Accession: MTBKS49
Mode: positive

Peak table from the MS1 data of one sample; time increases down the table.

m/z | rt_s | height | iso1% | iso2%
313.273 | 962 | 6.4e1 | - | -
905.508 | 962 | 3.1e1 | - | -
487.243 | 962 | 3.0e1 | - | -
146.978 | 962 | 2.9e1 | - | -
690.460 | 963 | 8.3e1 | - | -
471.237 | 963 | 5.2e1 | - | -
620.255 | 963 | 3.0e1 | - | -
617.414 | 964 | 7.8e1 | - | -
714.473 | 964 | 5.0e1 | - | -
633.413 | 964 | 4.6e1 | 60 | -
811.495 | 964 | 3.6e1 | - | -
449.260 | 964 | 3.0e1 | - | -
832.480 | 964 | 2.4e1 | - | -
371.311 | 964 | 2.3e1 | - | -
615.399 | 965 | 5.0e1 | - | -
602.429 | 965 | 2.9e1 | - | -
672.411 | 965 | 2.6e1 | - | -
317.205 | 965 | 5.7e1 | - | -
631.404 | 965 | 3.2e1 | - | -
661.414 | 965 | 2.4e1 | - | -
383.251 | 966 | 5.2e1 | - | -
618.420 | 966 | 4.5e1 | 42 | -
182.958 | 966 | 3.2e1 | - | -
738.528 | 966 | 3.1e1 | - | -
401.279 | 966 | 3.0e1 | - | -
182.191 | 966 | 2.4e1 | - | -
584.392 | 966 | 3.4e1 | - | -
715.199 | 966 | 3.0e1 | - | -
391.277 | 967 | 5.8e1 | - | -
583.407 | 967 | 3.7e1 | - | -
451.284 | 967 | 3.0e1 | - | -
634.412 | 968 | 2.3e1 | - | -
229.142 | 968 | 4.2e1 | - | -
778.538 | 968 | 2.6e1 | - | -
711.371 | 969 | 3.6e1 | - | -
557.395 | 969 | 2.5e1 | - | -
142.097 | 969 | 3.8e1 | - | -
445.304 | 969 | 3.3e1 | - | -
452.283 | 969 | 2.5e1 | - | -
177.053 | 970 | 4.7e1 | - | -
316.197 | 970 | 4.2e1 | - | -
939.593 | 970 | 3.1e1 | - | -
632.404 | 970 | 2.5e1 | - | -
273.165 | 970 | 2.3e1 | - | -
317.206 | 970 | 5.8e1 | - | -
615.408 | 970 | 4.8e1 | - | -
784.579 | 970 | 3.4e1 | - | -
315.186 | 970 | 3.3e1 | - | -
401.285 | 970 | 3.0e1 | - | -
143.956 | 970 | 2.3e1 | - | -
599.408 | 971 | 7.3e1 | - | -
585.430 | 971 | 5.8e1 | - | -
537.873 | 971 | 2.8e1 | 77 | -
343.225 | 971 | 2.4e1 | - | -
584.411 | 971 | 7.7e1 | - | -
190.957 | 971 | 3.7e1 | - | -
640.423 | 971 | 3.4e1 | - | -
367.250 | 971 | 3.2e1 | - | -
759.576 | 971 | 3.2e1 | - | -
349.246 | 971 | 3.2e1 | - | -
535.390 | 971 | 2.5e1 | 72 | -
582.393 | 971 | 2.5e1 | - | -
182.963 | 971 | 2.4e1 | - | -
567.413 | 972 | 5.1e1 | - | -
602.436 | 972 | 4.4e1 | - | -
565.394 | 972 | 3.5e1 | - | -
170.093 | 972 | 2.9e1 | - | -
705.436 | 972 | 2.7e1 | - | -
675.431 | 972 | 2.7e1 | - | -
366.253 | 972 | 2.4e1 | - | -
171.149 | 972 | 2.7e1 | - | -
640.270 | 972 | 2.5e1 | - | -
143.959 | 972 | 2.5e1 | - | -
571.505 | 973 | 3.5e1 | - | -
513.371 | 973 | 3.2e1 | - | -
182.186 | 973 | 2.7e1 | - | -
1013.676 | 973 | 2.4e1 | - | -
650.434 | 973 | 4.9e1 | - | -
413.374 | 973 | 4.7e1 | - | -
399.316 | 973 | 2.7e1 | - | -
102.075 | 974 | 5.4e1 | - | -
417.334 | 974 | 2.5e1 | - | -
754.521 | 974 | 7.0e1 | - | -
750.564 | 974 | 3.2e1 | - | -
731.509 | 974 | 2.6e1 | - | -
434.326 | 975 | 4.5e1 | - | -
493.842 | 975 | 2.4e1 | 73 | -
555.513 | 975 | 4.6e1 | - | -
964.708 | 975 | 3.3e1 | - | -
515.849 | 975 | 2.9e1 | - | -
969.672 | 976 | 3.1e1 | - | -
336.321 | 976 | 2.9e1 | - | -
647.275 | 977 | 6.6e1 | - | -
920.689 | 977 | 4.5e1 | - | -
650.450 | 977 | 2.6e1 | - | -
677.255 | 977 | 7.4e1 | - | -
670.266 | 977 | 6.4e1 | - | -
710.279 | 977 | 6.2e1 | - | -
644.274 | 977 | 4.1e1 | - | -
925.648 | 977 | 3.9e1 | - | -
1253.538 | 977 | 2.7e1 | - | -
734.279 | 977 | 2.4e1 | - | -
328.136 | 977 | 2.4e1 | - | -
1245.560 | 978 | 9.0e1 | 79 | 64
713.282 | 978 | 8.7e1 | - | -
717.277 | 978 | 7.9e1 | - | -
1258.568 | 978 | 7.9e1 | 49 | -
707.288 | 978 | 7.7e1 | 51 | -
728.291 | 978 | 7.5e1 | - | -
662.291 | 978 | 7.0e1 | - | -
626.281 | 978 | 6.3e1 | - | -
612.412 | 978 | 6.0e1 | - | -
661.272 | 978 | 4.6e1 | - | -
1321.493 | 978 | 4.6e1 | 54 | -
727.262 | 978 | 4.5e1 | - | -
1319.469 | 978 | 3.1e1 | - | -
722.261 | 978 | 2.9e1 | - | -
1293.549 | 978 | 2.4e1 | - | -
1261.553 | 978 | 9.2e1 | 72 | 53
699.278 | 978 | 7.4e1 | - | -
257.125 | 978 | 7.2e1 | - | -
728.282 | 978 | 7.0e1 | - | -
389.133 | 978 | 6.4e1 | - | -
1227.549 | 978 | 5.5e1 | 78 | -
714.303 | 978 | 5.4e1 | - | -
751.160 | 978 | 5.1e1 | - | -
744.275 | 978 | 4.9e1 | 77 | -
693.259 | 978 | 4.1e1 | - | -
1321.465 | 978 | 3.7e1 | - | -
1277.539 | 978 | 3.7e1 | - | -
746.287 | 978 | 3.6e1 | - | -
735.280 | 978 | 3.0e1 | - | -
319.636 | 978 | 2.9e1 | - | -
1295.543 | 978 | 2.9e1 | 90 | -
1211.562 | 978 | 2.5e1 | - | -
659.279 | 979 | 7.3e1 | - | -
680.305 | 979 | 7.3e1 | - | -
596.251 | 979 | 6.9e1 | - | -
715.201 | 979 | 6.9e1 | - | -
713.298 | 979 | 6.7e1 | - | -
711.276 | 979 | 5.7e1 | - | -
729.286 | 979 | 5.6e1 | 65 | -
613.465 | 979 | 5.2e1 | - | -
723.273 | 979 | 4.5e1 | - | -
881.617 | 979 | 4.2e1 | 39 | -
660.267 | 979 | 3.9e1 | - | -
718.272 | 979 | 3.9e1 | - | -
283.143 | 979 | 3.8e1 | - | -
724.291 | 979 | 3.2e1 | - | -
303.123 | 979 | 2.9e1 | - | -
738.269 | 979 | 2.4e1 | - | -
897.591 | 979 | 2.4e1 | - | -
1257.564 | 979 | 8.5e1 | - | -
664.308 | 979 | 7.6e1 | - | -
581.235 | 979 | 7.0e1 | - | -
686.277 | 979 | 6.2e1 | - | -
389.128 | 979 | 6.1e1 | - | -
1280.572 | 979 | 5.0e1 | - | -
741.274 | 979 | 5.0e1 | - | -
740.287 | 979 | 4.5e1 | - | -
663.287 | 979 | 4.2e1 | - | -
700.270 | 979 | 3.8e1 | - | -
735.269 | 979 | 3.5e1 | - | -
650.286 | 979 | 3.2e1 | - | -
1260.559 | 979 | 2.4e1 | - | -
697.292 | 980 | 4.9e1 | - | -
317.150 | 980 | 2.8e1 | - | -
684.279 | 980 | 8.4e1 | - | -
665.299 | 980 | 5.8e1 | - | -
611.924 | 980 | 3.4e1 | - | -
588.467 | 980 | 2.6e1 | - | -
784.579 | 980 | 2.5e1 | - | -
557.416 | 981 | 7.0e1 | 41 | -
757.534 | 981 | 3.4e1 | - | -
876.656 | 982 | 6.8e1 | - | -
934.531 | 982 | 5.2e1 | - | -
954.609 | 982 | 4.5e1 | 56 | -
501.354 | 982 | 9.2e1 | - | -
307.225 | 982 | 8.1e1 | - | -
780.554 | 982 | 6.1e1 | - | -
568.444 | 982 | 4.7e1 | - | -
899.445 | 982 | 4.1e1 | - | -
782.551 | 982 | 3.2e1 | 66 | -
645.401 | 982 | 3.2e1 | - | -
335.255 | 983 | 9.9e1 | 25 | 29
541.384 | 983 | 9.2e1 | 55 | -
948.512 | 983 | 9.2e1 | 56 | -
832.630 | 983 | 9.0e1 | 51 | -
820.463 | 983 | 8.7e1 | 35 | -
865.460 | 983 | 7.6e1 | - | -
756.555 | 983 | 6.1e1 | - | -
1015.448 | 983 | 5.1e1 | 54 | 110
782.562 | 983 | 3.7e1 | - | -
882.453 | 983 | 3.0e1 | - | -
543.400 | 983 | 2.6e1 | - | -
922.481 | 983 | 2.6e1 | - | -
905.481 | 983 | 9.5e1 | 53 | 29
825.423 | 983 | 8.3e1 | 40 | -
461.323 | 983 | 6.7e1 | 38 | -
929.572 | 983 | 4.7e1 | - | -
